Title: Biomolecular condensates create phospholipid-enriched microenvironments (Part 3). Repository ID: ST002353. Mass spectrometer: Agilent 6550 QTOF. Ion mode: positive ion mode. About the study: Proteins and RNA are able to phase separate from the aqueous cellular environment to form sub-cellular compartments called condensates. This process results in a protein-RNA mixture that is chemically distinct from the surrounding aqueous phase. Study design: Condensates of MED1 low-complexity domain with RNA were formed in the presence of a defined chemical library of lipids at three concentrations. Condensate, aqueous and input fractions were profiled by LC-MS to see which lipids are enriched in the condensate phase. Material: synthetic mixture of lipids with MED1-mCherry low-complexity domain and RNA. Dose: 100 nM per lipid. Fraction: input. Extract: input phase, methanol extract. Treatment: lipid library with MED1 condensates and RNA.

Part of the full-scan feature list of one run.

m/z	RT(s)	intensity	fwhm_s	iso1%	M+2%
212.151	169	3.6e4	14	-	-
174.077	169	3.1e4	11	-	-
263.234	169	2.2e4	13	-	-
732.547	170	4.2e4	20	-	-
209.155	170	2.9e4	20	-	-
992.745	170	2.5e4	12	-	-
59.060	170	2.0e4	9	-	-
236.097	170	1.8e4	11	-	-
225.149	171	4.0e4	19	-	-
241.180	171	2.8e4	23	-	-
432.239	171	1.8e4	5	-	-
260.167	172	5.2e4	16	-	-
217.105	172	3.8e4	12	-	-
219.175	172	3.8e4	17	-	-
218.104	172	3.5e4	14	-	-
291.264	172	2.5e4	16	-	-
270.192	172	2.5e4	11	-	-
901.238	172	2.3e4	65	-	-
312.203	172	2.0e4	8	-	-
122.097	172	2.0e4	10	-	-
239.155	172	1.9e4	5	-	-
307.203	172	1.9e4	13	-	-
328.234	173	2.3e4	13	-	-
259.130	173	2.2e4	9	-	-
342.228	173	1.7e4	6	-	-
370.258	173	1.7e4	7	-	-
832.636	175	2.4e4	11	-	-
236.166	175	2.1e4	11	-	-
280.206	176	2.3e4	13	-	-
170.123	180	2.7e4	16	-	-
804.605	181	4.6e4	22	49	-
295.204	181	3.9e4	14	-	-
291.266	181	2.3e4	32	-	-
269.218	182	2.2e4	9	-	-
255.238	182	1.8e4	7	-	-
139.056	183	3.8e4	14	-	-
331.263	183	2.7e4	34	-	-
121.046	183	2.4e4	8	-	-
241.220	183	2.3e4	26	-	-
213.192	183	2.2e4	10	-	-
255.200	183	1.9e4	12	-	-
307.209	183	1.8e4	8	-	-
351.229	184	2.6e4	44	-	-
238.148	184	2.3e4	33	-	-
269.253	185	1.9e4	10	-	-
259.137	186	3.6e4	10	-	-
904.694	187	5.0e4	24	53	-
122.102	187	2.0e4	12	-	-
208.176	189	2.0e4	10	-	-
776.575	191	3.2e4	24	-	-
876.662	192	2.5e4	16	-	-
331.057	194	1.9e4	8	-	-
314.220	195	2.2e4	11	-	-
177.088	195	2.1e4	42	-	-
261.132	198	4.4e4	16	-	-
245.114	198	2.5e4	10	-	-
848.631	202	3.1e4	22	-	-
834.615	203	4.0e4	36	47	-
232.119	203	2.5e4	11	-	-
206.103	205	2.8e4	12	-	-
186.076	205	2.3e4	11	-	-
948.720	208	5.2e4	25	52	-
122.096	213	2.5e4	69	-	-
208.170	214	2.1e4	34	-	-
820.599	214	2.0e4	10	-	-
236.097	218	2.2e4	131	-	-
920.688	219	2.3e4	18	-	-
291.263	219	2.0e4	8	-	-
280.207	219	1.9e4	8	-	-
89.071	221	2.6e4	137	-	-
260.166	226	4.7e4	227	-	-
228.180	227	3.3e4	20	-	-
878.641	229	2.7e4	33	-	-
305.158	230	2.5e4	13	-	-
127.015	231	3.3e4	11	-	-
149.009	233	2.1e4	13	-	-
351.227	233	1.9e4	4	-	-
892.657	233	1.9e4	6	-	-
220.171	236	4.8e4	122	-	-
196.046	236	2.5e4	17	-	-
992.746	238	4.4e4	31	57	-
280.207	244	1.8e4	6	-	-
208.170	247	2.0e4	26	-	-
353.233	248	1.9e4	14	-	-
964.714	251	2.1e4	13	-	-
177.088	254	1.9e4	11	-	-
291.263	256	1.9e4	24	-	-
296.106	257	4.0e4	288	-	-
774.590	259	2.0e4	69	-	-
208.170	266	1.9e4	12	-	-
198.149	270	2.3e4	57	-	-
177.088	270	2.0e4	8	-	-
1037.775	273	2.3e4	18	-	-
1036.772	276	3.9e4	36	-	-
527.404	276	2.1e4	11	-	-
122.096	276	2.0e4	20	-	-
190.091	283	2.9e4	162	-	-
208.170	286	2.0e4	33	-	-
348.043	288	2.0e4	8	-	-
129.066	292	4.4e4	294	-	-
